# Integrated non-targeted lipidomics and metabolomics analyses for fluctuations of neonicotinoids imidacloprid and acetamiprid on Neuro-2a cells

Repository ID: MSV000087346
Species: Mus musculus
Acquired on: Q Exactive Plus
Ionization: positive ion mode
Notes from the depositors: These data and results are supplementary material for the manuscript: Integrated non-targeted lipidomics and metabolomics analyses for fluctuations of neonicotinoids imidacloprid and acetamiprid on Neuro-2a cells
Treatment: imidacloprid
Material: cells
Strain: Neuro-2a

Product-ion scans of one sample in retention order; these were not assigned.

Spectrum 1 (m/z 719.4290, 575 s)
90.9772|14%
98.1076|16%
158.9643|11%
184.0735|100%
226.9518|26%
242.9263|18%
497.2796|27%
498.2834|61%
499.2837|10%
719.4299|85%

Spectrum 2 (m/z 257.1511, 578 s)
110.0717|43%
122.0716|40%
149.0821|42%
173.0821|42%
175.0979|66%
214.1090|59%
215.1047|45%
215.1291|46%
216.1265|64%
257.1516|100%

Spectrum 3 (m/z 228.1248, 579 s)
90.9772|100%
147.0666|4%
161.0819|5%
187.0980|9%
188.0930|8%
189.1008|4%
200.0932|4%
201.1137|4%
202.1087|5%
228.1246|20%

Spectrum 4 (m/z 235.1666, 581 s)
110.0717|45%
111.0920|52%
112.0874|58%
124.0873|51%
138.1026|42%
149.0187|52%
150.1025|47%
176.1180|42%
177.1133|50%
235.1674|100%

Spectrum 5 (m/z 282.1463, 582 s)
90.9772|40%
144.9984|31%
173.0819|26%
199.0978|31%
214.1091|29%
231.8999|32%
240.1250|46%
241.1197|43%
255.1365|26%
282.1461|100%

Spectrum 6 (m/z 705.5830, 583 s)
86.0970|4%
90.9773|8%
158.9644|5%
184.0736|100%
215.0469|6%
219.1745|8%
226.9517|6%
257.0943|5%
495.2667|7%
705.5825|67%

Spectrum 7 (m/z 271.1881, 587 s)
110.0717|6%
135.0030|5%
136.0869|4%
149.0821|3%
163.0979|5%
187.0980|4%
189.1136|4%
228.1249|5%
229.1205|6%
271.1886|100%

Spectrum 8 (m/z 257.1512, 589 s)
110.0717|45%
148.0869|32%
149.0822|37%
173.0822|33%
175.0979|52%
214.1091|48%
215.1049|36%
215.1295|33%
216.1266|43%
257.1509|100%

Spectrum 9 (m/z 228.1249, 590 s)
90.9772|100%
147.0666|4%
161.0819|4%
186.0772|4%
187.0982|8%
188.0931|7%
189.1009|4%
200.0934|4%
202.1088|4%
228.1247|18%

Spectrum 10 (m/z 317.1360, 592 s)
80.9486|100%
90.9772|93%
97.0765|83%
109.0764|77%
110.0717|79%
111.0918|75%
112.0874|91%
124.0872|68%
256.2637|93%
282.3151|68%

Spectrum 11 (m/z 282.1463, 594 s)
90.9772|48%
110.0718|30%
144.9984|41%
199.0981|35%
200.0921|28%
213.0108|27%
240.1243|50%
241.1198|40%
255.1364|26%
282.1458|100%

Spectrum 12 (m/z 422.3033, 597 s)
67.9547|38%
71.9828|7%
80.9485|67%
82.9456|25%
90.9772|100%
98.1094|11%
149.0187|12%
158.9642|53%
216.9229|16%
375.3052|21%

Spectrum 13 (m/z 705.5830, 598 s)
90.9772|8%
98.1060|5%
158.9641|5%
184.0734|60%
185.0773|3%
219.1741|4%
226.9518|6%
257.0941|4%
495.2676|4%
705.5823|100%

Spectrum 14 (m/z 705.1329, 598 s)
80.9484|6%
86.0970|5%
90.9771|15%
158.9641|9%
161.0185|6%
184.0734|100%
219.1749|5%
226.9512|16%
257.0939|6%
495.2653|5%

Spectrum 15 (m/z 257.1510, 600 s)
110.0716|57%
120.9874|53%
136.0869|46%
148.0867|45%
149.0821|51%
175.0978|73%
214.1088|71%
215.1044|50%
216.1268|65%
257.1518|100%

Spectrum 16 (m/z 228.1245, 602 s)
90.9772|100%
147.0665|4%
161.0823|4%
186.0766|3%
187.0979|8%
188.0930|6%
189.1003|3%
200.0930|4%
202.1088|4%
228.1245|16%

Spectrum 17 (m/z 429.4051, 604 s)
90.9772|90%
91.0579|7%
97.1017|6%
158.9641|100%
167.0555|5%
226.9514|29%
303.3043|5%
321.3146|7%
338.3412|13%
359.0282|9%

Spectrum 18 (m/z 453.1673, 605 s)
90.9771|28%
226.8934|17%
285.8149|14%
318.7921|35%
334.8073|14%
336.8024|100%
354.8132|14%
359.8179|58%
381.7998|13%
385.1784|40%

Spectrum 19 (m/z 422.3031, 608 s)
80.9485|65%
82.9454|29%
90.9772|100%
98.1058|26%
110.0718|13%
158.9643|58%
161.0187|8%
216.9225|22%
226.9518|15%
375.3055|14%

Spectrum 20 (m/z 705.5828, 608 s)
80.9484|2%
86.0970|2%
90.9771|5%
158.9644|4%
161.0187|3%
184.0734|39%
185.0764|2%
226.9516|6%
495.2674|4%
705.5825|100%

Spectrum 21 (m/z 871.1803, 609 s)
86.0971|17%
90.9772|36%
96.9223|8%
98.1090|27%
146.9817|29%
158.9639|29%
216.9232|8%
226.9514|100%
242.9250|26%
621.4846|22%

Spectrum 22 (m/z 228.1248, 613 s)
90.9772|100%
147.0666|3%
158.9642|3%
161.0822|3%
186.0773|3%
187.0982|7%
188.0931|5%
189.1004|3%
202.1088|3%
228.1248|15%

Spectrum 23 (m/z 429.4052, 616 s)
90.9772|83%
91.0580|7%
97.1017|5%
158.9642|100%
167.0558|4%
226.9516|25%
303.3058|6%
321.3154|7%
338.3421|16%
359.0293|6%

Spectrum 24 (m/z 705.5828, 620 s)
86.0970|5%
90.9772|5%
158.9646|3%
161.0185|2%
184.0736|79%
185.0769|2%
226.9513|5%
453.3017|3%
495.2665|2%
705.5827|100%

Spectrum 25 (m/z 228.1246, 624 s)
90.9772|100%
147.0666|2%
158.9641|3%
161.0821|2%
186.0771|2%
187.0987|6%
188.0924|4%
200.0931|2%
202.1091|2%
228.1245|11%

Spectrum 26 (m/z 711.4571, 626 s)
90.9773|7%
158.9637|5%
226.9523|7%
291.2328|4%
319.2247|4%
347.2191|100%
348.2219|15%
371.1636|3%
403.2456|26%
404.2498|4%

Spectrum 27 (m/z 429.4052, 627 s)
83.0863|4%
90.9772|88%
91.0580|6%
97.1015|5%
158.9642|100%
226.9515|29%
303.3055|5%
321.3154|7%
338.3414|17%
359.0285|7%

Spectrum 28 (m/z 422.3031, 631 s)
80.9485|60%
82.9456|17%
90.9772|100%
98.1070|25%
149.0186|17%
158.9642|59%
161.0182|7%
216.9231|19%
226.9519|7%
375.3057|17%

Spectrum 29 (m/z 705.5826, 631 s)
86.0970|5%
184.0735|100%
705.5826|32%

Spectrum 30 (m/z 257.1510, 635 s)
110.0717|60%
120.9875|57%
148.0867|43%
149.0822|50%
173.0821|43%
175.0979|76%
214.1088|67%
215.1045|52%
216.1269|65%
257.1518|100%

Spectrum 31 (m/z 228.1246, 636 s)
90.9772|100%
146.0712|3%
147.0665|3%
158.9640|4%
161.0821|3%
187.0981|6%
188.0922|4%
200.0930|2%
202.1091|3%
228.1245|13%

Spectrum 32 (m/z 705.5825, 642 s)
86.0970|4%
184.0735|100%
705.5824|39%

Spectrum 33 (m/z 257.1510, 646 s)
110.0716|74%
120.9875|68%
149.0820|61%
173.0821|50%
175.0977|83%
214.1089|74%
215.1044|53%
215.1288|51%
216.1261|70%
257.1523|100%

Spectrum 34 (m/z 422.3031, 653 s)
71.9828|7%
80.9484|45%
82.9455|25%
90.9771|100%
98.1050|22%
158.9641|58%
161.0187|9%
216.9224|19%
226.9514|17%
375.3056|26%

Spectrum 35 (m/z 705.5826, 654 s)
86.0969|5%
90.9771|2%
184.0734|100%
705.5821|56%

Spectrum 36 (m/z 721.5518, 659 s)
69.0258|10%
80.9484|9%
90.9772|16%
96.9223|7%
146.9813|8%
158.9639|10%
184.0735|100%
226.9523|15%
397.2745|73%
398.2791|12%

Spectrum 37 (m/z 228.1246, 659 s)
90.9772|100%
147.0665|3%
158.9639|3%
161.0821|3%
186.0767|2%
187.0980|6%
188.0930|4%
189.1006|3%
202.1091|3%
228.1245|12%

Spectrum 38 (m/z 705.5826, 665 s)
86.0970|4%
90.9772|3%
184.0735|100%
705.5825|71%

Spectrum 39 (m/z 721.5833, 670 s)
59.0611|10%
90.9773|14%
132.9873|6%
146.9813|6%
158.9643|10%
161.0180|6%
184.0735|100%
226.9513|9%
397.2747|97%
398.2782|19%

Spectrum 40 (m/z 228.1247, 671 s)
90.9772|100%
147.0666|3%
161.0820|3%
186.0767|3%
187.0980|6%
188.0929|4%
189.1007|3%
200.0927|3%
202.1086|3%
228.1245|13%

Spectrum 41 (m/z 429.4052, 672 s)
80.9485|7%
90.9771|83%
91.0579|6%
95.0860|5%
158.9641|100%
226.9512|24%
303.3040|5%
321.3143|7%
338.3413|15%
359.0286|6%

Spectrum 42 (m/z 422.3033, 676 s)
80.9485|47%
82.9456|30%
90.9772|100%
98.1042|14%
149.0188|13%
158.9642|69%
161.0182|12%
216.9230|16%
226.9515|15%
375.3081|13%

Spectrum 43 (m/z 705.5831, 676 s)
86.0970|5%
90.9772|4%
158.9645|2%
184.0735|100%
226.9525|2%
705.5826|71%

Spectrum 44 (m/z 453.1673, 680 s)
90.9772|26%
96.9223|14%
226.8934|13%
285.8149|14%
318.7918|37%
325.8103|13%
334.8068|13%
336.8024|100%
359.8182|51%
385.1783|19%

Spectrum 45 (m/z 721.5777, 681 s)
59.0612|4%
69.0229|4%
90.9771|6%
158.9640|7%
184.0735|52%
226.9513|7%
347.2923|4%
397.2746|100%
398.2779|15%
721.5671|5%

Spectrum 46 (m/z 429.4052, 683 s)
90.9772|85%
91.0579|6%
97.1016|5%
158.9642|100%
167.0557|5%
226.9515|29%
303.3051|5%
321.3148|6%
338.3415|13%
359.0288|6%

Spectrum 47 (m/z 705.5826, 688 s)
86.0970|5%
90.9771|3%
158.9641|3%
184.0734|100%
226.9518|2%
453.2979|2%
705.5822|76%

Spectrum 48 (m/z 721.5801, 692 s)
68.9885|4%
90.9772|6%
158.9639|5%
184.0734|59%
185.0767|5%
226.9517|4%
347.2909|3%
397.2744|100%
398.2784|17%
721.5790|4%

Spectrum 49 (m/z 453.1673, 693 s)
90.9771|26%
96.9223|13%
226.8934|14%
285.8152|15%
318.7916|33%
336.8024|100%
354.8129|12%
359.8184|49%
381.8000|14%
385.1785|23%

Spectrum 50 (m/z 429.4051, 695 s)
80.9484|4%
90.9772|91%
91.0579|6%
97.1016|4%
158.9641|100%
226.9514|29%
303.3038|4%
321.3145|4%
338.3416|12%
359.0294|6%

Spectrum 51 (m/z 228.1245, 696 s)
90.9772|100%
146.0710|2%
147.0665|3%
158.9642|3%
161.0822|3%
187.0979|6%
188.0923|5%
200.0929|3%
202.1085|3%
228.1244|13%

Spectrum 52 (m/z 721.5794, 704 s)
86.0970|5%
90.9771|5%
158.9642|4%
184.0735|84%
185.0768|8%
226.9510|6%
347.2932|5%
397.2746|100%
398.2787|15%
721.5798|5%

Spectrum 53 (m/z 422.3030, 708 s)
68.9083|17%
80.9485|57%
82.9455|21%
90.9772|100%
149.0187|14%
158.9641|62%
216.9220|17%
218.9203|15%
226.9515|13%
375.3073|8%

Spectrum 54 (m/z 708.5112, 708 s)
55.0297|7%
184.0734|15%
439.2032|16%
440.2065|5%
495.2658|100%
496.2690|31%
551.3286|48%
552.3318|18%
607.3915|9%
608.3958|3%

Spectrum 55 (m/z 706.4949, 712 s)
55.0299|6%
184.0734|18%
439.2033|17%
440.2068|3%
495.2660|100%
496.2695|23%
551.3287|43%
552.3326|12%
607.3909|8%
608.3940|3%

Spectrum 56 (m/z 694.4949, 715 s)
55.0296|7%
90.9772|3%
184.0733|6%
439.2035|17%
495.2660|100%
496.2694|23%
551.3287|51%
552.3322|12%
607.3907|10%
608.3942|3%

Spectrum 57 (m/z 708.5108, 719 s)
55.0300|6%
184.0730|3%
439.2034|17%
440.2059|6%
495.2660|100%
496.2694|30%
551.3288|49%
552.3326|16%
607.3906|10%
608.3978|4%

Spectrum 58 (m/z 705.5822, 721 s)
55.0297|7%
86.0971|3%
184.0734|58%
226.9508|3%
439.2027|17%
495.2657|100%
496.2687|4%
551.3286|48%
607.3906|9%
705.5819|29%

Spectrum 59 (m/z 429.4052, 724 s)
90.9772|80%
91.0580|5%
97.1017|5%
110.0717|5%
158.9643|100%
226.9515|25%
303.3041|5%
321.3153|7%
338.3416|14%
359.0279|5%

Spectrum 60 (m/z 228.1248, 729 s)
90.9772|100%
147.0667|3%
158.9644|3%
161.0822|3%
187.0982|6%
188.0926|5%
200.0930|3%
201.1136|3%
202.1093|3%
228.1245|14%

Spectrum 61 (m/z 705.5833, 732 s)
86.0971|5%
90.9773|6%
158.9636|3%
161.0189|3%
184.0735|100%
185.0772|6%
226.9512|4%
495.2654|12%
551.3300|4%
705.5828|56%

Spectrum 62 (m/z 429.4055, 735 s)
80.9486|5%
90.9772|85%
91.0579|4%
97.1017|5%
158.9642|100%
226.9514|29%
303.3046|6%
321.3147|7%
338.3417|17%
359.0281|5%

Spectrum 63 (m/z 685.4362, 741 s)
91.0580|66%
114.0737|28%
167.0556|39%
225.0428|30%
226.9513|22%
239.0951|49%
299.0618|22%
359.0283|100%
360.0291|36%
685.4354|91%

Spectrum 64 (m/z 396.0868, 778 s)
149.0232|26%
221.9609|41%
229.0285|13%
239.9715|100%
255.0082|31%
262.9875|31%
266.9581|20%
278.0244|12%
283.0035|21%
285.0908|14%

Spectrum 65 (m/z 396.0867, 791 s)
149.0231|30%
159.9691|18%
221.9611|46%
229.0281|13%
239.9714|100%
255.0077|29%
262.9880|18%
266.9583|18%
283.0028|22%
314.8668|14%

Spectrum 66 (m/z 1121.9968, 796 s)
677.9784|2%
765.9536|1%
777.9692|4%
789.9931|1%
877.9597|7%
878.9534|1%
889.9808|5%
989.9741|13%
990.9810|2%
1121.9961|100%

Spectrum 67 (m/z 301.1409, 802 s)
197.8908|18%
208.8834|21%
215.9013|45%
224.8981|69%
226.8941|17%
248.8787|17%
253.8806|100%
254.8855|16%
276.8986|43%
301.1402|25%

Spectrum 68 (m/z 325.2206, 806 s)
98.9846|100%
149.0235|51%
221.8698|18%
253.8804|17%
260.8098|26%
278.8210|99%
280.8175|22%
300.8494|42%
301.8966|22%
302.9033|44%

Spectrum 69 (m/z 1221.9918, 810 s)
98.1084|3%
247.9338|1%
765.9594|1%
777.9696|3%
877.9636|3%
889.9817|2%
977.9605|4%
989.9770|5%
1089.9736|10%
1221.9902|100%

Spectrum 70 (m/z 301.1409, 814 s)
197.8910|26%
215.9018|50%
219.9481|17%
224.8983|60%
251.8856|17%
253.8808|100%
267.8962|22%
276.8983|88%
278.8213|23%
301.1407|28%

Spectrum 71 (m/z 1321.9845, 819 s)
98.1060|22%
146.8787|3%
146.8896|3%
247.9345|2%
832.7485|2%
877.9741|2%
977.9636|2%
1089.9745|4%
1189.9623|8%
1321.9827|100%

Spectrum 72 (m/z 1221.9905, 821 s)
98.1089|4%
244.8665|3%
248.2710|3%
258.8050|3%
313.0177|3%
837.7516|3%
889.9998|3%
977.9520|5%
1089.9519|11%
1221.9915|100%

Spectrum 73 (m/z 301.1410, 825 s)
206.8873|17%
215.9014|47%
224.8982|75%
235.8708|24%
251.8854|19%
253.8808|100%
267.8957|22%
276.8987|92%
278.8220|20%
301.1418|45%

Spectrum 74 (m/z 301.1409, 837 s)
67.8942|26%
215.9013|36%
219.9482|26%
224.8983|49%
235.8702|21%
251.8862|22%
253.8807|75%
276.8989|100%
278.8216|24%
301.1405|40%

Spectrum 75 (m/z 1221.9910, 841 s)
98.1027|7%
98.1098|12%
265.0737|1%
777.9768|2%
864.7094|2%
877.9644|3%
977.9561|3%
989.9855|3%
1089.9779|7%
1221.9915|100%

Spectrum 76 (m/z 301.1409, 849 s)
149.9402|18%
215.9013|33%
219.9486|32%
224.8981|51%
235.8706|18%
253.8809|72%
267.8947|24%
276.8983|100%
278.8210|26%
301.1405|48%

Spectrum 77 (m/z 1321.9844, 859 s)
98.1066|11%
146.8781|2%
146.8905|5%
977.9566|2%
989.9964|3%
1077.9410|2%
1089.9740|6%
1189.9630|8%
1190.9600|1%
1321.9845|100%
